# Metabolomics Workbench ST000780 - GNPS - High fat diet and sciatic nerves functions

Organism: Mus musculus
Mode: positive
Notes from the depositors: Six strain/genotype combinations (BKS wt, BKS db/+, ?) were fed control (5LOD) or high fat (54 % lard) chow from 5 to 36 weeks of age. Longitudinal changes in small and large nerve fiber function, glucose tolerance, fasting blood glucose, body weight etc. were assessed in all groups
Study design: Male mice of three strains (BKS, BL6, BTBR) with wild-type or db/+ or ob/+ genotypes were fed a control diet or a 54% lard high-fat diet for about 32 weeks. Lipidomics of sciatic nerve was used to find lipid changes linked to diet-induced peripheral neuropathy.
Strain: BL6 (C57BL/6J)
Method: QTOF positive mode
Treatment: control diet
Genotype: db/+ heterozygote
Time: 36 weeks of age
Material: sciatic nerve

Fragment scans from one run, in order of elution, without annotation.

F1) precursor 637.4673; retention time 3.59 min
{"peaks": [[637.4669, 100], [628.9531, 16], [133.0856, 6], [177.1111, 5], [89.0596, 3], [221.1380, 2], [525.1803, 2], [635.4188, 2], [576.4113, 2], [502.8181, 2], [195.0358, 1], [341.3342, 1], [443.2448, 1], [397.2635, 1], [385.3687, 1], [494.2962, 1], [577.2327, 1], [309.1928, 1], [581.2392, 1], [517.2496, 1], [355.7929, 1], [265.1650, 1], [620.4329, 1], [243.1525, 1], [503.2762, 1], [199.1278, 1], [581.2613, 1], [279.0233, 1]]}

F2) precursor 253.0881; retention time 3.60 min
{"peaks": [[195.0364, 100], [116.9683, 63], [59.0631, 40], [253.0908, 10], [134.9780, 5], [114.9529, 3], [152.9883, 3], [88.9375, 2]]}

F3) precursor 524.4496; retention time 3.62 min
{"peaks": [[524.4540, 100], [184.0732, 70], [507.4409, 66], [339.2809, 41], [506.3483, 38], [507.4274, 22], [464.2729, 21], [177.1157, 10], [339.2995, 9], [57.0725, 7], [100.1148, 7], [357.1591, 5], [80.9604, 4], [195.0341, 3]]}

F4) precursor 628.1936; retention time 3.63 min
{"peaks": [[355.0690, 100], [371.0991, 61], [628.1963, 44], [281.0505, 25], [445.1259, 18], [266.9968, 18], [429.0806, 18], [223.0620, 15], [445.1043, 13], [341.0136, 10], [587.2374, 6], [429.1106, 6], [207.0273, 5], [463.9749, 5], [241.0673, 4], [341.0325, 3], [504.2419, 3], [73.0479, 3], [297.0818, 2]]}

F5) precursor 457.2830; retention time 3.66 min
{"peaks": [[323.2243, 100], [457.2841, 75], [397.2582, 12], [341.2375, 9]]}

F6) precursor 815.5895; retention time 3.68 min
{"peaks": [[457.2839, 100], [815.5902, 94], [755.5686, 42], [323.2251, 25], [681.5333, 11], [397.2624, 10], [663.5226, 8], [415.2728, 6], [341.2357, 4], [341.3037, 2]]}

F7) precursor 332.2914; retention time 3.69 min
{"peaks": [[332.2951, 100], [240.2755, 19], [91.0560, 12], [149.0635, 7], [207.0353, 6], [119.0871, 5], [297.2143, 3], [297.1535, 3], [137.0987, 3], [58.0669, 3], [105.0296, 3], [315.1551, 2], [314.9246, 2], [271.9373, 2], [149.0567, 2], [119.1011, 1], [223.0579, 1], [149.0197, 1]]}

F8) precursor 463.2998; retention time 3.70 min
{"peaks": [[381.2956, 100], [463.2983, 33], [403.2787, 16], [329.2390, 10], [104.9928, 9], [446.1150, 5], [380.0797, 3], [341.0114, 2]]}

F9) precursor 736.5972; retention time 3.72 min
{"peaks": [[378.2890, 100], [557.4420, 87], [360.3180, 60], [342.3077, 41], [359.3149, 38], [361.3211, 37], [377.3447, 35], [341.3047, 32], [343.3092, 28], [378.3482, 24], [376.3395, 22], [736.5962, 16], [323.2249, 8], [268.2706, 7], [267.2681, 7], [415.2726, 7], [245.1582, 5], [557.9467, 4], [378.7906, 3], [269.2750, 3]]}

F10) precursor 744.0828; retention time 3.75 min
{"peaks": [[564.9292, 100], [385.7769, 46], [708.6081, 26], [430.2484, 21], [441.3294, 16], [365.3250, 16], [486.2803, 16], [341.3092, 15], [384.3075, 13], [565.4278, 12], [412.2292, 9], [442.3431, 9], [564.4080, 7], [338.2039, 6], [412.2366, 4], [385.3071, 4], [383.2975, 4], [338.1939, 4], [608.5663, 4], [109.0977, 3], [342.2987, 3]]}

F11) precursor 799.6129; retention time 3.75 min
{"peaks": [[441.3065, 100], [739.5898, 62], [799.6063, 44], [665.5469, 26], [399.2953, 15], [440.9785, 13], [647.5424, 5], [175.0461, 5], [441.9900, 5], [307.2446, 3], [647.5606, 3], [423.2962, 3], [726.2491, 2]]}

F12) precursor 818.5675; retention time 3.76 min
{"peaks": [[818.5627, 100], [460.2569, 55], [323.2249, 10], [756.5679, 4], [755.5710, 4], [397.2631, 4], [681.5347, 2], [341.2320, 2], [663.5213, 1], [478.2691, 1], [459.2931, 1], [758.5844, 1]]}

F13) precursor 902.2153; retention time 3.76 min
{"peaks": [[723.0623, 100], [690.5637, 77], [755.5637, 23], [902.2185, 19], [397.2549, 14], [323.2223, 12], [755.6008, 7], [543.9092, 7], [415.2680, 6], [681.5334, 5], [663.5240, 5], [691.5557, 4], [723.5721, 3], [630.5396, 3], [489.2952, 3], [415.2832, 2], [369.3462, 2], [722.9326, 2]]}

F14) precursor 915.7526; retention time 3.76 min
{"peaks": [[557.4411, 100], [378.2876, 48], [736.5934, 23], [915.7496, 4], [557.9505, 3]]}

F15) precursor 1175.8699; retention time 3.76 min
{"peaks": [[755.5687, 100], [817.5920, 20], [816.5923, 15], [1113.8749, 12], [681.5312, 11], [815.5904, 7], [663.5156, 7], [458.2863, 6], [817.6241, 6], [323.2239, 5], [457.2805, 4], [1175.8618, 4], [1021.8395, 4], [756.5807, 4], [753.1208, 2], [415.2785, 2], [757.5629, 2]]}

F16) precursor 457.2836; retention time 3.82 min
{"peaks": [[323.2244, 100], [457.2817, 86], [397.2613, 11], [341.2351, 11]]}

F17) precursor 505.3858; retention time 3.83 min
{"peaks": [[505.3881, 100], [496.8748, 53], [133.0862, 15], [89.0619, 8], [177.1128, 8], [370.7353, 8], [362.2259, 6], [445.2656, 5], [371.1698, 4], [503.2919, 3], [309.1881, 3], [195.0366, 3], [441.2912, 3], [85.1037, 3], [341.3333, 3], [338.2089, 3], [500.9839, 2], [488.3654, 2], [71.0855, 2], [445.2924, 2], [195.1223, 2], [459.2873, 2], [179.0186, 2], [131.0653, 2], [221.1353, 2], [113.1306, 1], [353.2288, 1], [155.0988, 1]]}

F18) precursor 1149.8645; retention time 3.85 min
{"peaks": [[791.5413, 100], [755.5659, 16], [1149.8507, 12], [681.5287, 4], [663.5208, 4]]}

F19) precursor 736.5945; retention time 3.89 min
{"peaks": [[360.3199, 100], [359.3171, 68], [342.3083, 68], [361.3209, 59], [341.3057, 48], [377.3452, 47], [378.2893, 47], [557.4417, 44], [343.3123, 38], [376.3405, 30], [378.3476, 29], [268.2713, 12], [267.2697, 11], [401.1925, 7], [551.4708, 6], [415.2714, 5], [323.2198, 4], [269.2714, 4], [557.9376, 4], [184.0743, 3], [287.2812, 3], [614.2731, 3], [401.3372, 2], [100.1128, 2], [718.4790, 2]]}

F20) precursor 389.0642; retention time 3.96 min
{"peaks": [[195.0366, 100], [116.9683, 27], [371.0545, 19], [389.0654, 7], [134.9790, 4], [152.9884, 2]]}

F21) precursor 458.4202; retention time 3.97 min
{"peaks": [[324.2315, 100], [100.1132, 83], [458.4167, 47], [398.2632, 25], [323.2205, 19], [342.2434, 17], [323.2356, 7], [381.3049, 6], [449.8020, 6], [191.0216, 5], [341.2337, 4], [397.2683, 3], [407.2731, 3], [195.0708, 3], [232.9803, 2], [83.0852, 2]]}

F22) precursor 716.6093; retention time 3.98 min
{"peaks": [[358.3077, 100], [381.2970, 33], [716.6194, 5], [601.5178, 4]]}

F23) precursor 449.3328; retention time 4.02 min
{"peaks": [[59.0623, 100], [449.3350, 88], [414.3438, 19], [195.0316, 10], [255.0059, 8], [431.0172, 6], [116.9694, 5], [387.2978, 5], [431.3473, 5], [293.3141, 3]]}

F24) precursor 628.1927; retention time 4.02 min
{"peaks": [[371.1007, 100], [355.0688, 84], [628.1944, 53], [445.1191, 25], [223.0632, 23], [266.9989, 19], [281.0508, 17], [341.0177, 14], [429.0885, 13], [593.1563, 8], [297.0830, 7], [207.0313, 6], [611.1653, 6], [241.0725, 3], [389.1149, 2], [73.0470, 2]]}

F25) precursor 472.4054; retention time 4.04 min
{"peaks": [[413.2545, 100], [59.0627, 91], [338.2038, 53], [370.0678, 47], [338.2462, 45], [206.0016, 35], [341.2977, 23], [338.1839, 23], [196.0359, 17], [59.0717, 16]]}

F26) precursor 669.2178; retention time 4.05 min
{"peaks": [[669.2225, 100], [59.0620, 22], [195.0368, 4], [547.2018, 3], [609.1520, 2], [391.0035, 1], [548.9811, 1], [59.0826, 1]]}

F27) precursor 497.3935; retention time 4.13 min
{"peaks": [[497.3941, 100], [59.0629, 32], [284.1702, 10], [381.2905, 5], [377.0089, 5], [377.2036, 5], [283.1854, 4], [444.2838, 4], [283.1673, 3], [89.0611, 3], [58.8881, 2], [480.4079, 1], [86.1000, 1], [60.0674, 1]]}

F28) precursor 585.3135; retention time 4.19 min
{"peaks": [[195.0358, 100], [585.3091, 16], [116.9676, 10], [423.3097, 2], [152.9906, 2]]}

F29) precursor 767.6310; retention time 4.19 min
{"peaks": [[483.3526, 100], [767.6207, 45], [395.3210, 38], [395.3041, 31], [392.2825, 12], [175.1309, 8], [291.2121, 7], [750.5970, 7], [233.1756, 6], [195.0312, 6], [425.3150, 5], [280.1595, 4], [626.5203, 4], [59.0524, 4], [195.0469, 2]]}

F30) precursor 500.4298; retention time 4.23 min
{"peaks": [[500.4347, 100], [100.1132, 69], [374.9709, 37], [337.2542, 11], [447.2533, 7], [83.0886, 6], [210.9887, 5], [373.9694, 5], [281.1928, 4], [465.3563, 4], [346.9313, 3], [55.0574, 3], [483.3141, 2], [374.9922, 2]]}
